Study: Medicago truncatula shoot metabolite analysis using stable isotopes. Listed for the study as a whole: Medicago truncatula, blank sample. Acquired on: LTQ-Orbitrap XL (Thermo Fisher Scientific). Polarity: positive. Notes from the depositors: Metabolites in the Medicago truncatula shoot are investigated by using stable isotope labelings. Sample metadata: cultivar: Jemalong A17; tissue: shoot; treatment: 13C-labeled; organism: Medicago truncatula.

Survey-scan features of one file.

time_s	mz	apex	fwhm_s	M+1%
1490	294.182	1.3e5	9	-
1490	316.225	1.3e5	9	-
1490	293.178	1.2e5	9	-
1490	292.175	1.2e5	9	-
1490	324.191	1.2e5	9	-
1490	295.185	1.2e5	9	-
1492	451.269	2.3e5	11	-
1492	452.272	2.2e5	11	-
1492	453.275	1.9e5	11	-
1492	450.265	1.6e5	11	-
1497	567.306	1.5e5	10	-
1500	568.309	1.5e5	10	-
1500	586.273	1.2e5	10	-
1502	1300.739	1.9e5	11	116
1502	1299.736	1.4e5	9	-
1504	548.293	5.9e5	11	-
1504	549.296	5.7e5	11	-
1504	547.290	5.5e5	11	-
1504	546.286	4.8e5	11	-
1504	550.300	4.7e5	11	-
1504	545.283	4.1e5	11	-
1504	544.280	3.5e5	11	-
1504	551.303	3.3e5	11	52
1504	542.273	2.4e5	11	-
1504	736.370	1.5e5	14	140
1506	528.226	6.1e5	11	-
1506	529.229	4.9e5	11	-
1506	530.233	4.0e5	11	-
1506	531.236	3.4e5	9	-
1506	453.113	3.2e5	11	40
1506	543.276	2.9e5	11	-
1506	532.239	2.9e5	11	-
1506	452.110	2.6e5	11	-
1506	541.269	2.1e5	11	-
1506	534.246	2.0e5	11	-
1506	536.253	2.0e5	9	-
1506	533.243	2.0e5	11	-
1506	539.263	2.0e5	11	-
1506	540.266	1.9e5	11	-
1506	535.249	1.9e5	11	-
1506	538.259	1.8e5	11	-
1506	537.256	1.8e5	11	-
1506	451.106	1.5e5	9	-
1508	433.257	1.4e5	11	-
1513	491.281	3.4e5	10	-
1515	495.294	6.9e5	10	-
1515	177.149	5.2e5	10	-
1515	493.288	4.5e5	10	-
1515	492.284	3.3e5	10	-
1515	488.271	3.0e5	10	-
1515	489.274	2.7e5	10	-
1515	490.278	2.5e5	10	-
1515	481.278	2.5e5	10	-
1515	503.260	2.3e5	8	-
1515	502.256	2.2e5	10	-
1515	480.275	2.2e5	10	-
1515	479.271	1.9e5	8	-
1515	482.281	1.8e5	6	-
1515	501.253	1.6e5	10	-
1515	504.263	1.5e5	8	-
1515	477.265	1.3e5	8	-
1515	499.246	1.3e5	8	-
1515	526.336	1.2e5	8	-
1519	569.313	6.8e5	10	45
1519	567.306	6.4e5	10	-
1519	417.234	5.0e5	10	-
1519	416.231	4.8e5	8	-
1519	566.303	4.7e5	10	-
1519	582.326	4.6e5	8	-
1519	361.172	4.6e5	10	-
1519	360.168	4.3e5	10	-
1519	418.238	3.4e5	10	9
1519	362.175	3.3e5	10	-
1519	415.228	3.1e5	10	-
1519	565.299	2.8e5	10	-
1519	590.291	2.6e5	10	-
1519	581.322	2.6e5	8	-
1519	511.243	2.5e5	10	-
1519	359.165	2.4e5	10	-
1519	589.288	2.2e5	10	-
1519	513.250	2.2e5	10	-
1519	591.295	2.0e5	10	48
1519	303.632	1.9e5	8	-
1519	303.130	1.9e5	10	-
1519	510.240	1.8e5	10	-
1519	588.285	1.7e5	8	-
1519	343.161	1.7e5	10	-
1519	580.319	1.5e5	8	-
1519	342.158	1.4e5	10	-
1519	414.224	1.4e5	10	-
1519	564.296	1.4e5	10	-
1519	358.162	1.3e5	10	-
1521	1127.596	3.6e5	10	48
1521	1126.592	3.1e5	10	-
1521	512.247	2.8e5	10	-
1521	1125.589	1.8e5	8	-
1521	304.133	1.7e5	10	43
1523	1416.630	3.6e5	10	69
1523	1135.518	3.3e5	10	65
1523	519.332	1.6e5	14	-
1525	719.279	6.6e5	10	65
1525	1399.604	4.8e5	10	67
1525	1267.561	4.5e5	10	70
1525	453.113	1.4e5	12	-
1525	452.110	1.3e5	12	-
1527	467.241	7.1e5	10	-
1527	469.248	7.0e5	12	-
1527	466.238	6.8e5	10	-
1527	465.234	5.3e5	12	-
1527	464.231	4.3e5	10	-
1527	497.250	2.6e5	12	-
1527	498.253	2.5e5	12	-
1527	496.247	2.4e5	12	-
1527	495.243	2.0e5	8	-
1527	499.257	2.0e5	10	37
1527	519.323	1.9e5	12	-
1527	520.326	1.9e5	14	-
1527	521.329	1.7e5	12	-
1527	494.240	1.5e5	8	-
1527	457.257	1.5e5	10	-
1527	462.224	1.5e5	10	-
1527	492.295	1.5e5	8	-
1527	493.298	1.3e5	8	-
1527	493.237	1.3e5	10	-
1527	491.291	1.2e5	8	-
1527	458.261	1.2e5	10	-
1527	517.316	1.2e5	12	-
1529	463.228	2.5e5	10	-
1529	518.319	1.3e5	14	-
1529	1318.769	1.3e5	8	103
1529	669.345	1.2e5	14	103
1531	1300.739	4.0e5	11	110
1531	1299.736	3.0e5	17	-
1531	1298.732	2.1e5	17	-
1531	1297.729	1.5e5	17	-
1531	759.337	1.2e5	13	-
1536	1162.676	1.7e5	12	116
1536	1161.673	1.4e5	9	-
1540	862.294	4.1e5	12	76
1540	861.291	4.1e5	12	-
1540	860.287	3.2e5	12	-
1540	859.284	2.7e5	12	-
1540	858.281	2.0e5	12	-
1540	857.277	1.5e5	12	-
1540	855.271	1.5e5	10	-
1540	856.274	1.4e5	12	-
1540	854.267	1.2e5	12	-
1543	1267.561	7.1e5	10	70
1543	1003.476	3.2e5	10	-
1543	989.460	2.7e5	10	74
1543	857.418	2.5e5	10	51
1543	1289.543	2.1e5	10	-
1546	541.327	1.3e5	10	-
1546	542.331	1.3e5	10	-
1548	467.241	3.5e5	12	-
1548	497.250	1.7e5	9	-
1548	493.298	1.3e5	9	-
1548	498.253	1.2e5	9	-
1550	468.245	3.7e5	12	-
1550	469.248	3.6e5	12	-
1550	466.238	3.4e5	12	-
1550	465.234	2.6e5	12	-
1550	464.231	1.9e5	12	-
1550	266.103	1.4e5	12	-
1550	270.116	1.3e5	9	-
1550	269.113	1.2e5	9	-
1552	1254.578	3.1e5	9	72
1552	1105.508	3.0e5	9	61
1552	1237.551	2.6e5	9	65
1552	1294.719	1.9e5	9	119
1552	638.252	1.6e5	9	71
1552	1293.716	1.5e5	12	-
1552	1315.759	1.2e5	9	94
1555	478.287	6.3e5	9	-
1555	477.284	5.7e5	7	-
1555	479.290	4.8e5	9	-
1555	480.294	2.6e5	9	27
1555	973.466	2.2e5	14	51
1555	468.253	1.4e5	7	-
1555	470.260	1.3e5	7	-
1557	1003.476	5.2e5	10	47
1557	519.332	4.3e5	12	31
1557	800.266	4.2e5	12	81
1557	798.260	3.6e5	12	-
1557	1157.501	3.6e5	7	56
1557	857.418	3.3e5	10	50
1557	799.263	3.3e5	12	-
1557	989.461	2.8e5	10	51
1557	695.365	2.7e5	10	-
1557	797.256	2.5e5	12	-
1557	795.250	2.0e5	12	-
1557	775.182	1.8e5	12	-
1557	473.327	1.7e5	12	33
1557	776.186	1.6e5	9	-
1557	841.423	1.6e5	14	43
1557	501.322	1.4e5	14	-
1557	793.243	1.4e5	9	-
1557	777.189	1.3e5	12	-
1557	792.239	1.3e5	12	-
1560	826.263	6.5e5	14	-
1560	825.260	5.5e5	14	-
1560	824.257	4.9e5	14	-
1560	823.253	4.2e5	14	-
1560	822.250	3.5e5	14	-
1560	800.176	3.2e5	9	75
1560	821.247	3.1e5	14	-
1560	799.173	3.0e5	11	-
1560	805.193	2.6e5	14	-
1560	820.243	2.5e5	14	-
1560	806.196	2.5e5	14	-
1560	769.162	2.5e5	12	76
1560	819.240	2.4e5	11	-
1560	803.186	2.4e5	11	-
1560	807.200	2.4e5	14	-
1560	804.190	2.1e5	14	-
1560	808.203	2.1e5	11	-
1560	809.206	2.0e5	11	80
1560	796.253	2.0e5	12	-
1560	818.236	2.0e5	11	-
1560	177.149	1.9e5	9	-
1560	814.223	1.7e5	9	-
1560	512.320	1.6e5	9	-
1560	817.233	1.6e5	11	-
1560	772.172	1.6e5	9	-
1560	816.230	1.5e5	11	-
1560	794.246	1.5e5	14	-
1560	813.220	1.5e5	11	-
1560	815.227	1.5e5	11	-
1560	511.317	1.4e5	9	-
1560	774.179	1.4e5	9	-
1560	773.176	1.4e5	11	-
1560	513.324	1.3e5	9	-
1560	778.192	1.2e5	9	-
1562	1214.599	1.4e5	9	102
1564	1091.529	2.1e5	9	77
1564	1134.673	2.0e5	9	113
1564	1287.756	1.7e5	9	96
1564	1269.725	1.7e5	11	119
1564	1133.669	1.5e5	9	-
1564	1223.571	1.4e5	9	74
1564	1240.597	1.4e5	9	66
1564	654.841	1.3e5	11	113
1564	543.413	1.3e5	23	-
1564	1132.666	1.2e5	16	-
1564	1286.752	1.2e5	9	-
1566	1164.683	2.4e5	9	87
1566	1160.670	1.8e5	9	101
1566	1158.663	1.2e5	11	100
1569	406.239	5.4e5	9	-
1569	407.242	5.0e5	9	-
1569	405.236	4.4e5	9	-
1569	389.213	3.9e5	9	-
1569	390.216	3.6e5	9	-
1569	404.232	3.3e5	9	-
1569	388.209	3.3e5	9	-
1569	408.246	2.9e5	9	31
1569	387.206	2.5e5	9	-
1569	391.219	2.3e5	9	-
1569	655.378	2.3e5	9	117
1569	469.248	2.2e5	9	-
1569	403.229	2.2e5	9	-
1569	468.245	2.1e5	11	-
1569	471.255	2.0e5	11	-
1569	466.238	2.0e5	11	-
1569	467.241	1.9e5	11	-
1569	470.251	1.9e5	11	-
1569	411.195	1.7e5	9	-
1569	465.234	1.6e5	11	-
1569	412.198	1.5e5	9	-
1569	386.202	1.5e5	9	-
1569	1312.758	1.5e5	7	85
1569	410.191	1.4e5	9	-
1569	402.226	1.4e5	9	-
1571	452.272	2.9e5	9	-
1571	451.269	2.6e5	11	-
1571	453.276	2.2e5	9	-
1571	450.265	2.2e5	9	-
1571	105.091	2.0e5	11	-
1571	456.224	1.3e5	9	-
1573	971.450	1.8e5	9	-
1573	592.745	1.4e5	8	-
1575	695.365	6.2e5	11	41
1575	841.423	6.0e5	11	45
1575	1105.509	5.9e5	8	60
1575	572.231	5.4e5	11	62
1575	1127.490	2.8e5	8	66
1575	677.354	2.5e5	8	33
1575	827.408	2.1e5	8	56
1575	417.130	2.1e5	8	39
1575	435.190	1.6e5	8	-
1575	631.349	1.5e5	8	-
1575	434.187	1.2e5	8	-
1577	430.248	7.1e5	10	-
1577	436.207	6.9e5	10	-
1577	227.593	6.5e5	8	-
1577	848.482	6.4e5	8	-
1577	849.485	6.3e5	8	-
1577	228.094	6.2e5	10	-
1577	850.489	5.5e5	8	57
1577	340.151	5.3e5	10	-
1577	847.479	5.2e5	8	-
1577	412.218	4.5e5	10	-
1577	459.282	4.2e5	10	-
1577	435.204	4.1e5	10	-
1577	228.596	4.0e5	10	-
1577	846.475	3.9e5	8	-
1577	227.091	3.7e5	8	-
1577	356.155	3.4e5	10	-
1577	429.244	2.9e5	10	-
1577	854.441	2.7e5	8	-
1577	339.148	2.7e5	10	-
1577	411.214	2.0e5	8	-
1577	226.589	2.0e5	8	-
1577	458.279	1.8e5	10	-
1577	325.151	1.7e5	10	-
1577	355.152	1.5e5	8	-
1577	454.178	1.3e5	8	-
1577	428.241	1.2e5	8	-
1577	323.144	1.2e5	8	-
1579	324.147	1.7e5	10	-
1584	991.594	2.0e5	12	-
1584	1120.625	2.0e5	16	-
1584	1115.606	1.9e5	12	-
1586	565.242	4.8e5	14	78
1586	813.428	4.5e5	12	69
1586	827.444	4.1e5	12	51
1586	965.507	3.7e5	9	76
1586	1107.583	3.5e5	9	-
1586	1127.649	3.4e5	9	97
1586	797.433	3.1e5	14	56
1586	1125.642	2.8e5	12	106
1586	971.527	2.7e5	9	79
1586	1121.628	2.4e5	12	106
1586	1112.597	2.3e5	12	-
1586	970.523	2.2e5	9	-
1586	651.375	2.2e5	14	52
1586	993.601	2.1e5	14	-
1586	992.597	2.1e5	12	-
1586	1113.511	2.1e5	14	69
1586	1143.674	1.8e5	14	95
1586	989.587	1.7e5	9	93
1586	1118.617	1.7e5	12	-
1586	522.343	1.6e5	12	-
1586	1142.670	1.6e5	14	-
1586	988.584	1.5e5	12	-
1586	975.540	1.5e5	9	-
1586	929.476	1.5e5	12	65
1586	567.248	1.4e5	14	99
1586	978.550	1.4e5	9	-
1586	1141.667	1.3e5	19	-
1586	819.448	1.3e5	9	65
1586	584.305	1.3e5	14	78
1588	1113.573	4.3e5	14	94
1588	1119.594	3.2e5	14	90
1588	1148.690	2.3e5	19	106
1588	1125.615	2.2e5	16	-
1588	1145.680	2.1e5	14	100
1588	570.760	1.2e5	12	100
1591	493.279	1.3e5	10	-
1591	494.282	1.2e5	10	-
1593	841.423	6.3e5	10	46
1593	1134.673	6.0e5	12	-
1593	1133.669	5.2e5	17	-
1593	1151.700	4.1e5	12	102
1593	995.447	3.8e5	10	-
1593	1150.697	3.3e5	14	-
1593	677.354	2.7e5	10	-
1593	999.621	2.5e5	26	90
1593	586.312	2.0e5	12	112
1593	827.408	1.9e5	10	-
1593	544.417	1.5e5	28	-
1593	585.810	1.4e5	17	-
1593	545.420	1.4e5	28	-
1598	1105.545	2.9e5	14	-
1598	799.263	1.2e5	10	-
1603	965.507	6.9e5	10	90
1603	976.513	6.9e5	12	70
1603	827.444	5.1e5	10	58
1603	501.322	4.6e5	12	44
1603	971.527	4.6e5	12	78
1603	993.600	3.8e5	10	86
1603	797.433	3.8e5	12	77
1603	992.597	3.5e5	10	-
1603	665.391	3.5e5	12	-
1603	991.594	3.4e5	10	-
1603	522.343	3.3e5	10	-
1603	813.428	3.1e5	12	74
1603	975.540	3.1e5	7	-
1603	976.543	3.1e5	10	80
1603	988.584	2.6e5	10	99
1603	982.533	2.5e5	12	84
1603	523.346	2.5e5	12	-
1603	666.394	2.4e5	10	-
1603	651.375	2.4e5	10	64
1603	981.469	2.2e5	12	80
1603	987.580	2.2e5	10	-
1603	986.577	2.2e5	10	-
1603	455.316	2.1e5	12	41
1603	830.454	2.0e5	10	65
1603	981.560	2.0e5	10	94
